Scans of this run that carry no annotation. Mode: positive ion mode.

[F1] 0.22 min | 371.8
strong (>30%): 354.9 355.9
medium (5-30%): 146.8 284.7
weak (<5%): 240.2 258.7 267.2 269.1

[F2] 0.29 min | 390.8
strong (>30%): 149.0 278.7
medium (5-30%): 112.7 166.5 193.2 260.4 300.4
weak (<5%): 257.6

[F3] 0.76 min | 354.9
strong (>30%): 284.6
medium (5-30%): 267.0 334.0
weak (<5%): 152.8 302.6 338.7

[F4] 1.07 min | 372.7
strong (>30%): 355.8 356.9
medium (5-30%): 216.7 285.7
weak (<5%): 258.9 286.9

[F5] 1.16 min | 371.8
strong (>30%): 354.8
medium (5-30%): 284.4 285.8 355.9
weak (<5%): 146.7 238.1 241.0 258.7 372.0

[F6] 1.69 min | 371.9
strong (>30%): 354.8 355.8
medium (5-30%): 258.7 284.8
weak (<5%): 128.9 146.6 268.7

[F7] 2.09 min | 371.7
strong (>30%): 354.8 355.9
medium (5-30%): 146.6 284.7
weak (<5%): 285.7

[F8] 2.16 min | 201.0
strong (>30%): 124.7 125.7 127.2 181.8 182.9 186.4
medium (5-30%): 107.7 110.5 115.0 126.4 128.5 168.8 174.5 181.0

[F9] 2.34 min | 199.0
strong (>30%): 124.9 152.9 180.9
medium (5-30%): 166.5 180.2
weak (<5%): 70.2 164.8 183.7 191.7

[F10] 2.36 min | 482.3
strong (>30%): 381.6 392.9 432.1 440.6 452.8 454.0 464.1 473.1
medium (5-30%): 195.1 236.9 287.9 295.7 353.9 365.2 385.0 393.7 397.4 436.2 450.8 463.1
weak (<5%): 359.5

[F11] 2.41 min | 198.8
strong (>30%): 124.9 180.9
medium (5-30%): 152.8
weak (<5%): 166.7 184.3

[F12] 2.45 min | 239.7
strong (>30%): 110.3 119.0 147.4 163.0 193.1 221.1 226.2
medium (5-30%): 105.7 163.8 173.3 186.4 193.8 194.8 203.5 216.4 221.9
weak (<5%): 160.4

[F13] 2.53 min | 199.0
strong (>30%): 180.9
medium (5-30%): 124.8 153.0
weak (<5%): 166.8

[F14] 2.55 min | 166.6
strong (>30%): 148.8 152.6
medium (5-30%): 78.8 95.7 104.9 105.9 120.2 127.6 138.3 144.7 147.6
weak (<5%): 80.5

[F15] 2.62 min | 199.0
strong (>30%): 180.9
medium (5-30%): 124.9 152.8 166.6
weak (<5%): 170.8

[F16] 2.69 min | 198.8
strong (>30%): 180.9
medium (5-30%): 124.9 152.9
weak (<5%): 166.7 170.9

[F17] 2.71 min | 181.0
strong (>30%): 122.9 124.9 152.9 162.7 166.5
medium (5-30%): 82.7 92.8 96.7 104.7 120.8 129.4 148.7 154.1 180.6
weak (<5%): 146.8 164.8

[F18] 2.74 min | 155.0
strong (>30%): 127.1
medium (5-30%): 69.7 80.8 81.8 98.3 111.0 122.8 127.9 136.6

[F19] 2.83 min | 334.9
strong (>30%): 256.0 288.7 310.7 316.4
medium (5-30%): 156.0 200.9 214.6 215.7 307.0 307.7 324.6

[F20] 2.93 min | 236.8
strong (>30%): 191.9 201.9 219.7
medium (5-30%): 146.0 173.9 190.8
weak (<5%): 135.9 163.0 163.8 208.9 219.0

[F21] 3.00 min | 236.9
strong (>30%): 191.9 201.9 219.7
medium (5-30%): 173.9 190.8
weak (<5%): 135.9 146.0 163.8 208.8

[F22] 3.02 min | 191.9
strong (>30%): 146.2 149.9 163.9
medium (5-30%): 58.9 93.0 94.3 96.5 106.9 130.8 136.0 144.3 162.6 172.8 174.0
weak (<5%): 111.9 156.5

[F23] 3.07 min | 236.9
strong (>30%): 191.9 201.9 219.7
medium (5-30%): 173.9 190.8
weak (<5%): 136.0 163.8

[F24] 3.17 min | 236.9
strong (>30%): 219.7
medium (5-30%): 163.7 173.9 191.9 201.9
weak (<5%): 135.9 190.8

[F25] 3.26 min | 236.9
strong (>30%): 201.9 219.7
medium (5-30%): 173.9 190.8 191.9
weak (<5%): 136.0 163.8 219.0

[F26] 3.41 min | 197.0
strong (>30%): 163.7 164.7 178.8 181.5
medium (5-30%): 121.7 138.8 140.7 148.8 149.9 154.0 180.3 182.6 197.1
weak (<5%): 161.2 169.0

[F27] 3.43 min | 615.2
strong (>30%): 247.0 351.1 369.0 386.8 596.7
medium (5-30%): 204.7 208.8 222.1 239.9 308.9 322.8 332.8 337.3 357.9 376.1 437.9 466.0 480.9 484.1 521.0 564.8
weak (<5%): 222.9

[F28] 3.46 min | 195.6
strong (>30%): 162.8 163.7 178.7 180.5 181.4
medium (5-30%): 132.9 137.9 148.0 150.9 159.6 166.9 176.9

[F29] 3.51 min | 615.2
strong (>30%): 222.0 246.9 351.0 369.1
medium (5-30%): 194.9 204.8 240.0 286.0 323.0 358.0 376.0 466.2 484.2 514.7 568.8 581.7 597.1
weak (<5%): 192.9 306.0 324.0 333.0 504.0

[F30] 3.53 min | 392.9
strong (>30%): 227.9 309.0 357.1 375.0
medium (5-30%): 149.0 150.0 166.0 211.0 275.1 339.3 348.8 355.9
weak (<5%): 166.7 210.0 231.0 260.8 279.8 305.9 318.5 320.0 347.3 376.2

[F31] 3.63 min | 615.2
strong (>30%): 246.9 351.1 357.9 368.9
medium (5-30%): 209.0 222.1 239.9 322.9 333.3 375.8 466.1 482.8 484.2 516.8 562.4 597.2 613.7
weak (<5%): 393.0 407.0 521.2 568.9 580.2

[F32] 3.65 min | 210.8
strong (>30%): 140.7 148.9 168.8 192.8
medium (5-30%): 168.1 182.8 193.9 195.6
weak (<5%): 108.8 122.6 147.2 156.6 164.7 165.9 174.9 177.5 181.8

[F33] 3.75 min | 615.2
strong (>30%): 247.0 351.0 369.1 375.8 466.2 597.1
medium (5-30%): 222.1 232.5 239.9 323.0 333.3 358.0 368.4 370.1 372.7 419.6 484.3 500.2 557.2 561.4 579.0
weak (<5%): 231.0

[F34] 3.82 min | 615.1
strong (>30%): 247.0 339.9 351.1 369.0
medium (5-30%): 195.2 205.0 222.1 240.0 323.2 333.2 354.2 358.0 376.1 406.8 448.0 466.2 468.3 481.1 520.9 531.1 552.2 597.0

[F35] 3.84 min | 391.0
strong (>30%): 149.0 166.7 277.9 278.8 355.0 372.9
medium (5-30%): 120.9 160.0 186.9 214.3 251.8 260.2 277.0 291.0 303.5 326.9 333.8 344.9 345.8 352.0 373.8 384.4

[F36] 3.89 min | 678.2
strong (>30%): 322.0 417.1 435.0
medium (5-30%): 234.9 244.0 304.0 389.0 398.9 407.1 514.1 532.0 660.1
weak (<5%): 217.0 227.0 276.1 294.0 356.8 377.2 438.0 548.7 642.7 661.4

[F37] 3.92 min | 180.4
strong (>30%): 162.9
medium (5-30%): 104.9 122.2 122.9 124.8 134.9 138.9 145.9 148.9 153.1 180.7
weak (<5%): 106.5 119.4 137.4

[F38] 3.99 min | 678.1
strong (>30%): 243.9 304.0 416.8 434.9
medium (5-30%): 235.1 274.2 287.0 322.1 334.1 388.9 399.0 406.9 642.2 659.4 660.2
weak (<5%): 230.0 286.0 415.7 532.2 564.0 613.1 660.9

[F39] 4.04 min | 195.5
strong (>30%): 132.6 162.9 163.7 181.6
medium (5-30%): 97.1 100.6 107.1 136.7 137.8 139.1 165.8 166.8 176.7 177.3 179.5 180.5

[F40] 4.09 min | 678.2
strong (>30%): 417.0 435.0
medium (5-30%): 235.1 244.0 286.1 304.1 321.8 371.0 389.0 406.9 492.1 548.9 573.0 619.5 632.2 660.1 661.3
weak (<5%): 189.8 387.9 398.9 405.0 642.2

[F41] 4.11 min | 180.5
strong (>30%): 162.7
medium (5-30%): 80.7 106.2 120.9 122.8 134.6 147.8 148.9 164.6 166.5
weak (<5%): 105.4 124.1

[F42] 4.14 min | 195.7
strong (>30%): 163.7 180.8 181.6
medium (5-30%): 116.9 132.7 160.4 177.0 178.5 185.8
weak (<5%): 89.0 134.7 150.3

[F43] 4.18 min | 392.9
strong (>30%): 309.0 356.9 375.0
medium (5-30%): 149.0 150.2 314.1 320.2 361.4 378.3
weak (<5%): 136.3 210.2 212.9 218.8 244.6 246.6 273.2 276.9 279.2 290.1 303.1 304.6 345.6

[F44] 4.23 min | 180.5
strong (>30%): 162.6
medium (5-30%): 104.9 122.7 123.3 147.5 148.8 163.3 165.8
weak (<5%): 119.4 120.4 124.8 143.7

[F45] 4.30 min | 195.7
strong (>30%): 163.7 181.5
medium (5-30%): 72.5 162.9 178.8 180.7
weak (<5%): 88.8 106.8 138.1 160.7 166.5 176.6

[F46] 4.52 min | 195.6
strong (>30%): 162.9 163.7 166.9 177.1 180.8
medium (5-30%): 88.2 96.5 115.0 138.2 148.8 151.5 181.7
weak (<5%): 137.3 150.7 161.0

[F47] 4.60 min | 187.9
strong (>30%): 145.9 170.8
medium (5-30%): 143.9 145.0 154.7 158.9 168.7 173.6
weak (<5%): 169.7

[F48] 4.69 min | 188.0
strong (>30%): 146.0 170.8
medium (5-30%): 71.9 116.7 151.9 154.6 159.0 168.8
weak (<5%): 109.1 121.9 143.0 152.8 168.1 172.9

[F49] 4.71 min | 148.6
strong (>30%): 116.6 134.6
medium (5-30%): 115.5 120.8 124.3 130.5 133.6 137.8 138.8
weak (<5%): 105.2 136.6 148.6

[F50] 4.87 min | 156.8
strong (>30%): 110.6 124.7 128.8 138.8
medium (5-30%): 84.7 94.1 94.9 111.4 115.0

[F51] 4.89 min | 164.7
strong (>30%): 119.3 132.8 133.6 149.6 150.6
medium (5-30%): 107.8 120.3 123.8 132.1 146.0 164.6
weak (<5%): 136.7

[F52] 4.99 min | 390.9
strong (>30%): 149.0 166.7 278.8 372.9
medium (5-30%): 115.8 213.9 245.5 298.8 326.9 335.3 351.9 355.0 355.8 370.2 371.4
weak (<5%): 228.9 302.0 361.6

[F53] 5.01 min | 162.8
strong (>30%): 106.8
medium (5-30%): 56.8 76.2 82.6 86.8 88.5 97.6 100.7 103.1 104.9 120.8 126.7 130.7 131.9 144.8 147.7 148.8
weak (<5%): 58.9

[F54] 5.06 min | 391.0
strong (>30%): 149.0 167.0 278.7 354.9
medium (5-30%): 111.3 120.1 165.5 170.8 180.5 300.5 343.9 344.7 372.8
weak (<5%): 112.7

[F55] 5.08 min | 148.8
strong (>30%): 116.5 134.7
medium (5-30%): 72.9 120.2 129.8 130.8 133.8 138.1 148.6
weak (<5%): 102.0 102.7 104.9 114.8

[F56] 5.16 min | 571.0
strong (>30%): 358.1 384.5 385.1 541.2 552.9
medium (5-30%): 162.1 186.7 286.2 300.1 338.6 366.8 452.4 464.8 472.7 524.8 554.2

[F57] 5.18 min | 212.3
strong (>30%): 194.2 194.9
medium (5-30%): 94.9 123.7 148.8 150.1 171.1 176.5 179.4
weak (<5%): 180.8

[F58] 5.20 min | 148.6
strong (>30%): 116.6 130.8 134.5
medium (5-30%): 59.2 104.9 115.6 120.9 129.9 148.6
weak (<5%): 98.6 102.5 124.9 138.8

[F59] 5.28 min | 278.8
strong (>30%): 148.9 166.0 204.7
medium (5-30%): 84.0 135.7 166.8 195.9 219.9 229.6 234.0 250.6

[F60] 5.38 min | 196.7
strong (>30%): 163.7 181.4
medium (5-30%): 164.8 178.8 179.5
weak (<5%): 69.8 150.9 153.0 174.8 177.8 194.6

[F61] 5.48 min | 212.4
strong (>30%): 150.0 176.9 194.8
medium (5-30%): 98.8 109.9 123.9 134.9 149.3 151.9 170.1 176.1 181.0
weak (<5%): 185.0

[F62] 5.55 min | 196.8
strong (>30%): 163.7 164.8 181.6
medium (5-30%): 136.7 150.0 178.6 180.4 182.4
weak (<5%): 68.8 95.0 141.0 150.9 162.0 177.5

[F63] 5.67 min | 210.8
strong (>30%): 149.0
medium (5-30%): 122.9 135.0 140.8 151.1 174.7 177.7 178.7 184.8 192.6 195.5
weak (<5%): 66.6 102.9 104.8 121.1 139.9 145.8 164.8 168.9 175.7 179.7 188.5

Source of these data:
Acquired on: LCQ Advantage
Treatment: taurolithocholic acid (TLCA)
Run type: medium control
Data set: Biofilm inhibitor taurolithocholic acid alters colony morphology, specialized metabolism, and virulence of Pseudomonas aeruginosa
